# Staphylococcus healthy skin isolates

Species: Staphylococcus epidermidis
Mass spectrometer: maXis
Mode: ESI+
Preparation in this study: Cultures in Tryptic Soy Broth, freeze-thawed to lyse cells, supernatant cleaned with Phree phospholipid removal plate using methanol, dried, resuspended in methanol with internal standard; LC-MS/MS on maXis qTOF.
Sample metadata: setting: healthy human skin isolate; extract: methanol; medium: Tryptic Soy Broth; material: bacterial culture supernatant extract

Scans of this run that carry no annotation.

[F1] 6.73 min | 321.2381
peakList <- data.frame(mz = c(135.005, 158.960, 219.937, 246.152, 263.112, 278.159, 305.273, 321.236),
  intensity = c(8, 3, 8, 7, 2, 6, 6, 100))

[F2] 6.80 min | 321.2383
peakList <- data.frame(mz = c(206.059, 223.912, 257.269, 261.161, 263.154, 269.236, 281.061, 319.156, 321.241),
  intensity = c(3, 9, 4, 8, 12, 4, 9, 11, 100))

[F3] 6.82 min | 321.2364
peakList <- data.frame(mz = c(310.163, 321.240),
  intensity = c(13, 100))

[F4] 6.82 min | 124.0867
peakList <- data.frame(mz = c(95.037, 106.082, 124.087),
  intensity = c(9, 13, 100))

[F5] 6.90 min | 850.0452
peakList <- data.frame(mz = c(175.983, 225.925, 366.155, 392.767, 430.969, 482.997, 509.271, 531.212, 536.809, 543.254, 543.962, 563.962, 567.320, 605.912, 635.938, 649.193, 675.972, 694.019, 789.289, 805.580, 808.004, 808.987, 809.892, 810.019, 811.324, 847.176),
  intensity = c(15, 15, 15, 13, 13, 23, 7, 5, 12, 13, 17, 13, 11, 9, 11, 8, 14, 5, 14, 5, 100, 10, 9, 9, 12, 12))

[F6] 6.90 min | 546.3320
peakList <- data.frame(mz = c(107.065, 124.942, 205.995, 214.229, 263.014, 263.044, 264.049, 265.756, 319.056, 319.108, 323.244, 325.689, 375.088, 375.175, 376.122, 376.171, 377.178, 394.167, 431.236, 432.230, 450.231, 487.295, 488.303, 488.916, 489.300, 505.321, 543.448, 546.331),
  intensity = c(7, 9, 7, 8, 10, 21, 9, 7, 5, 29, 5, 5, 5, 66, 5, 20, 8, 6, 35, 9, 6, 100, 33, 7, 5, 8, 4, 4))

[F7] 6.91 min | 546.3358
peakList <- data.frame(mz = c(119.086, 142.949, 211.143, 233.081, 263.046, 264.009, 291.222, 319.050, 319.099, 320.101, 337.095, 375.110, 375.175, 376.168, 376.205, 393.144, 431.227, 432.249, 442.659, 449.235, 474.874, 487.293, 488.245, 488.283, 489.839, 505.311, 506.311, 543.425),
  intensity = c(10, 4, 5, 6, 20, 5, 3, 6, 15, 6, 6, 4, 47, 7, 8, 6, 22, 12, 4, 5, 3, 100, 6, 11, 3, 4, 3, 5))

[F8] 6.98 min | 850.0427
peakList <- data.frame(mz = c(251.924, 299.818, 299.922, 317.954, 319.935, 343.836, 381.164, 431.951, 451.911, 451.960, 500.738, 523.967, 562.958, 563.965, 592.851, 602.265, 603.158, 603.334, 646.245, 655.929, 655.975, 675.987, 676.983, 710.869, 807.909, 807.999, 809.019, 809.901),
  intensity = c(25, 14, 15, 13, 25, 23, 19, 28, 10, 17, 11, 17, 11, 10, 10, 13, 12, 16, 15, 10, 22, 29, 12, 11, 17, 100, 12, 20))

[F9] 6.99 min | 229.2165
peakList <- data.frame(mz = c(86.903, 135.120, 170.121, 211.110),
  intensity = c(66, 79, 100, 75))

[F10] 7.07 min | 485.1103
peakList <- data.frame(mz = c(137.047, 164.027, 212.994, 225.060, 270.155, 280.021, 285.020, 287.875, 299.060, 301.064, 303.084, 353.203, 356.836, 365.015, 371.190, 373.094, 425.279, 431.235, 437.902, 449.369, 461.172, 480.263),
  intensity = c(59, 52, 48, 67, 55, 37, 49, 37, 59, 52, 71, 31, 44, 100, 48, 49, 19, 49, 56, 37, 57, 28))

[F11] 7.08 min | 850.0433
peakList <- data.frame(mz = c(203.114, 227.922, 274.779, 319.939, 320.919, 326.190, 326.767, 328.968, 339.953, 354.774, 358.954, 392.800, 471.938, 477.197, 478.866, 551.954, 563.933, 563.969, 607.255, 675.981, 676.903, 693.970, 697.043, 767.532, 805.479, 808.007, 808.988, 850.038),
  intensity = c(13, 13, 12, 15, 13, 19, 11, 10, 19, 15, 19, 13, 14, 9, 16, 11, 22, 15, 12, 54, 15, 10, 20, 13, 12, 100, 51, 19))

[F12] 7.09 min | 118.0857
peakList <- data.frame(mz = c(117.962, 118.053, 118.083, 118.123),
  intensity = c(13, 10, 100, 19))

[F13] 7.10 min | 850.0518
peakList <- data.frame(mz = c(170.114, 225.982, 227.933, 230.934, 234.971, 258.820, 296.968, 320.933, 341.948, 359.911, 359.931, 436.289, 440.285, 441.281, 451.319, 461.026, 480.239, 484.287, 551.999, 580.878, 659.223, 669.938, 675.973, 807.494, 807.931, 808.006, 808.984, 850.051),
  intensity = c(10, 8, 10, 9, 10, 8, 11, 12, 11, 9, 10, 9, 10, 17, 9, 9, 13, 11, 13, 16, 9, 9, 20, 11, 8, 100, 16, 17))

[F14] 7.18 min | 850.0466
peakList <- data.frame(mz = c(133.086, 204.062, 215.968, 227.914, 245.939, 247.927, 248.898, 255.131, 288.003, 306.873, 344.952, 371.373, 379.020, 431.189, 432.949, 441.992, 451.932, 460.980, 481.799, 522.347, 635.987, 741.556, 778.548, 807.703, 808.024, 808.924, 809.048, 850.050),
  intensity = c(15, 12, 13, 13, 8, 11, 20, 9, 10, 10, 14, 7, 7, 8, 17, 11, 10, 12, 15, 7, 6, 6, 10, 9, 100, 11, 12, 26))

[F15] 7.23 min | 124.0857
peakList <- data.frame(mz = c(87.117, 124.086),
  intensity = c(20, 100))

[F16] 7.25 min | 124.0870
peakList <- data.frame(mz = c(78.889, 124.089),
  intensity = c(5, 100))

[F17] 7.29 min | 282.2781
peakList <- data.frame(mz = c(83.092, 97.097, 107.070, 109.100, 111.088, 111.117, 123.073, 164.932, 168.042, 177.153, 185.169, 191.170, 193.183, 203.136, 205.196, 241.229, 243.230, 246.219, 247.182, 247.229, 261.239, 263.219, 265.260, 282.275),
  intensity = c(9, 7, 5, 4, 2, 10, 7, 6, 8, 8, 4, 4, 5, 2, 5, 5, 18, 3, 6, 13, 5, 6, 20, 100))

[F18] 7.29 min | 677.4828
peakList <- data.frame(mz = c(244.120, 252.956, 281.086, 327.967, 348.273, 354.903, 374.179, 383.185, 385.177, 431.113, 448.742, 465.148, 526.638, 557.359, 627.091, 631.420, 633.953, 639.080, 677.484),
  intensity = c(10, 13, 9, 16, 10, 13, 14, 8, 5, 9, 9, 14, 13, 10, 7, 8, 14, 14, 100))

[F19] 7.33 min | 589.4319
peakList <- data.frame(mz = c(118.077, 172.973, 231.136, 234.106, 289.705, 464.044, 470.922, 530.284, 553.168, 570.439, 587.445),
  intensity = c(81, 77, 77, 94, 31, 42, 88, 58, 52, 69, 100))

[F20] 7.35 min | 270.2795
peakList <- data.frame(mz = c(102.093, 195.067, 211.134, 211.202, 228.234),
  intensity = c(61, 65, 53, 100, 65))

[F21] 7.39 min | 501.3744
peakList <- data.frame(mz = c(101.099, 201.147, 261.298, 418.329, 427.390, 432.275, 445.363, 499.249),
  intensity = c(100, 48, 64, 98, 42, 21, 59, 44))

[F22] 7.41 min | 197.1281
peakList <- data.frame(mz = c(154.971, 169.127, 180.101, 197.125),
  intensity = c(13, 11, 10, 100))

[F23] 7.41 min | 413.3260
peakList <- data.frame(mz = c(116.069, 129.085, 131.068, 218.985, 219.123, 238.866, 260.186, 263.152, 269.080, 274.957, 413.325),
  intensity = c(5, 6, 5, 4, 11, 4, 3, 5, 6, 2, 100))

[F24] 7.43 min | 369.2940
peakList <- data.frame(mz = c(122.061, 171.102, 198.061, 303.828, 367.256, 369.293),
  intensity = c(15, 15, 21, 16, 21, 100))

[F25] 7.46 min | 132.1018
peakList <- data.frame(mz = c(86.096, 132.102),
  intensity = c(30, 100))

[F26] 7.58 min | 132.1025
peakList <- data.frame(mz = c(86.101, 86.233, 86.469, 103.996, 132.105),
  intensity = c(36, 8, 4, 20, 100))

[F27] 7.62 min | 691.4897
peakList <- data.frame(mz = c(128.939, 242.856, 252.069, 358.745, 389.031, 443.949, 519.912, 575.259, 638.411, 655.252, 688.496, 688.852, 689.343, 689.473, 691.498),
  intensity = c(14, 14, 14, 12, 4, 21, 8, 8, 12, 10, 11, 10, 9, 7, 100))

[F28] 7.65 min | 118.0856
peakList <- data.frame(mz = c(98.345, 118.087),
  intensity = c(3, 100))

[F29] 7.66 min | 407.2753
peakList <- data.frame(mz = c(152.072, 172.032, 191.978, 239.118, 281.290, 324.790, 363.315, 387.145, 405.233, 405.282, 407.276),
  intensity = c(9, 8, 9, 6, 7, 8, 12, 10, 7, 8, 100))

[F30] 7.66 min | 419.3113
peakList <- data.frame(mz = c(267.025, 275.117, 288.115, 290.073, 354.240, 360.233, 419.315),
  intensity = c(6, 12, 18, 14, 17, 8, 100))

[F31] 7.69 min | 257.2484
peakList <- data.frame(mz = c(85.100, 89.062, 97.080, 169.851, 187.178, 196.097, 197.043, 213.222, 220.074, 222.887),
  intensity = c(85, 52, 100, 24, 61, 84, 82, 54, 52, 58))

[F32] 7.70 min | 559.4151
peakList <- data.frame(mz = c(199.886, 216.060, 229.022, 268.126, 286.070, 287.981, 293.168, 293.218, 296.159, 299.001, 301.002, 324.772, 327.817, 356.062, 357.092, 358.057, 372.069, 373.101, 376.081, 396.289, 400.010, 447.117, 499.218, 503.440, 522.057, 540.377, 559.407, 559.422),
  intensity = c(43, 45, 51, 35, 34, 52, 34, 41, 28, 34, 23, 33, 36, 70, 47, 21, 49, 100, 41, 41, 23, 30, 22, 57, 38, 26, 71, 73))

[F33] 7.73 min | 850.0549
peakList <- data.frame(mz = c(197.025, 225.936, 245.944, 248.926, 250.901, 251.179, 257.954, 276.973, 382.057, 412.935, 451.984, 453.947, 492.274, 494.954, 518.242, 543.956, 557.429, 559.099, 612.738, 634.593, 650.720, 663.047, 675.901, 675.985, 807.972, 809.045, 809.995, 850.047),
  intensity = c(10, 10, 19, 23, 9, 10, 8, 17, 10, 11, 8, 7, 11, 8, 7, 26, 11, 9, 11, 9, 7, 14, 16, 13, 100, 7, 8, 53))

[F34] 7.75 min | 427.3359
peakList <- data.frame(mz = c(134.982, 135.112, 240.137, 247.257, 335.180, 378.775, 386.028, 387.821, 387.980, 407.352, 410.385, 411.357, 427.339),
  intensity = c(3, 12, 10, 6, 6, 6, 6, 4, 6, 6, 5, 9, 100))

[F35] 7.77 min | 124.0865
peakList <- data.frame(mz = c(124.039, 124.086),
  intensity = c(13, 100))

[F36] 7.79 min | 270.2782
peakList <- data.frame(mz = c(211.143, 270.280),
  intensity = c(5, 100))

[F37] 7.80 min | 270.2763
peakList <- data.frame(mz = c(269.166, 270.219, 270.280, 270.684),
  intensity = c(9, 8, 100, 4))

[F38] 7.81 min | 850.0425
peakList <- data.frame(mz = c(227.919, 245.112, 245.919, 254.959, 278.826, 286.833, 299.889, 299.934, 337.211, 357.952, 388.975, 391.902, 416.934, 472.969, 494.704, 521.310, 543.958, 563.969, 635.925, 655.990, 675.969, 693.973, 724.959, 776.292, 807.576, 807.903, 807.985, 809.000),
  intensity = c(12, 18, 26, 19, 17, 14, 15, 18, 11, 12, 11, 11, 15, 19, 14, 14, 19, 16, 15, 31, 14, 15, 11, 14, 20, 23, 100, 14))

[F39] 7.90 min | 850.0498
peakList <- data.frame(mz = c(154.993, 223.889, 236.957, 247.950, 249.895, 287.938, 310.974, 321.928, 385.219, 412.015, 431.724, 441.984, 454.832, 471.924, 491.363, 520.408, 520.666, 523.922, 543.955, 543.992, 544.801, 563.968, 587.547, 675.978, 807.930, 807.990, 808.938, 809.037),
  intensity = c(26, 22, 15, 20, 16, 16, 18, 12, 13, 15, 14, 14, 15, 13, 14, 13, 15, 13, 27, 19, 12, 17, 18, 27, 23, 100, 17, 19))

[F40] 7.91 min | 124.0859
peakList <- data.frame(mz = c(84.083, 124.087),
  intensity = c(8, 100))

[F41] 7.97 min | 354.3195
peakList <- data.frame(mz = c(97.048, 111.054, 222.056, 239.947, 246.228, 313.237, 313.287, 314.283, 315.307, 331.300, 332.311, 334.263, 349.263, 349.321, 350.324, 352.285, 352.322, 354.317),
  intensity = c(10, 22, 19, 17, 23, 14, 44, 21, 25, 82, 20, 13, 18, 15, 15, 12, 21, 100))

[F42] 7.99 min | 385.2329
peakList <- data.frame(mz = c(215.145, 249.223, 269.154, 276.096, 338.345, 339.308, 341.202, 366.328, 383.252, 385.228),
  intensity = c(13, 16, 11, 5, 23, 18, 8, 7, 17, 100))

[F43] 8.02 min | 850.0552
peakList <- data.frame(mz = c(184.966, 232.885, 242.830, 285.023, 297.204, 300.931, 314.995, 317.946, 320.909, 326.043, 358.957, 359.008, 388.982, 389.943, 452.930, 489.950, 569.661, 584.967, 675.967, 679.388, 695.961, 717.290, 723.568, 807.947, 807.994, 809.017, 825.047, 850.051),
  intensity = c(27, 15, 31, 15, 18, 22, 20, 19, 16, 17, 18, 20, 29, 14, 17, 19, 28, 19, 25, 18, 17, 15, 27, 69, 100, 19, 15, 78))

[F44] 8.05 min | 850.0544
peakList <- data.frame(mz = c(167.926, 218.924, 233.127, 248.006, 256.969, 258.800, 291.085, 304.164, 319.932, 344.955, 377.824, 391.972, 408.806, 410.991, 421.987, 471.954, 486.894, 491.362, 492.031, 523.956, 529.962, 563.994, 573.996, 775.556, 807.941, 808.003, 808.987, 850.054),
  intensity = c(9, 11, 8, 12, 12, 9, 10, 9, 11, 11, 7, 7, 7, 7, 10, 7, 7, 7, 8, 11, 10, 9, 13, 7, 22, 100, 8, 36))

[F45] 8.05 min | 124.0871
peakList <- data.frame(mz = c(123.082, 124.037, 124.085, 124.430),
  intensity = c(15, 11, 100, 2))

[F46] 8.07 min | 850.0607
peakList <- data.frame(mz = c(80.899, 201.026, 219.104, 238.857, 242.925, 250.918, 328.905, 381.295, 391.950, 440.943, 472.807, 482.354, 516.379, 530.746, 535.947, 549.344, 563.961, 621.399, 635.995, 675.978, 676.987, 715.913, 807.862, 808.002, 809.004, 813.271, 814.127, 848.164),
  intensity = c(7, 11, 10, 15, 11, 15, 12, 9, 9, 16, 10, 16, 9, 10, 13, 9, 9, 9, 9, 39, 8, 16, 12, 100, 12, 12, 16, 16))

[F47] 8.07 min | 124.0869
peakList <- data.frame(mz = c(114.879, 124.086),
  intensity = c(4, 100))

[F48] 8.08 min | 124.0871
peakList <- data.frame(mz = c(123.089, 123.958, 124.033, 124.066, 124.086),
  intensity = c(7, 5, 10, 21, 100))

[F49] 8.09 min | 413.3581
peakList <- data.frame(mz = c(95.088, 135.105, 215.139, 279.270, 290.280, 293.260, 309.802, 359.344, 366.069, 368.334, 377.334, 378.347, 411.074, 413.364),
  intensity = c(28, 23, 10, 13, 16, 18, 17, 26, 17, 18, 29, 12, 6, 100))

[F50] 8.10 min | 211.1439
peakList <- data.frame(mz = c(210.086, 210.188, 211.100, 211.141),
  intensity = c(12, 16, 12, 100))

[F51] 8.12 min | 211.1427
peakList <- data.frame(mz = c(98.046, 133.099, 150.067, 183.143, 211.140),
  intensity = c(18, 4, 14, 17, 100))
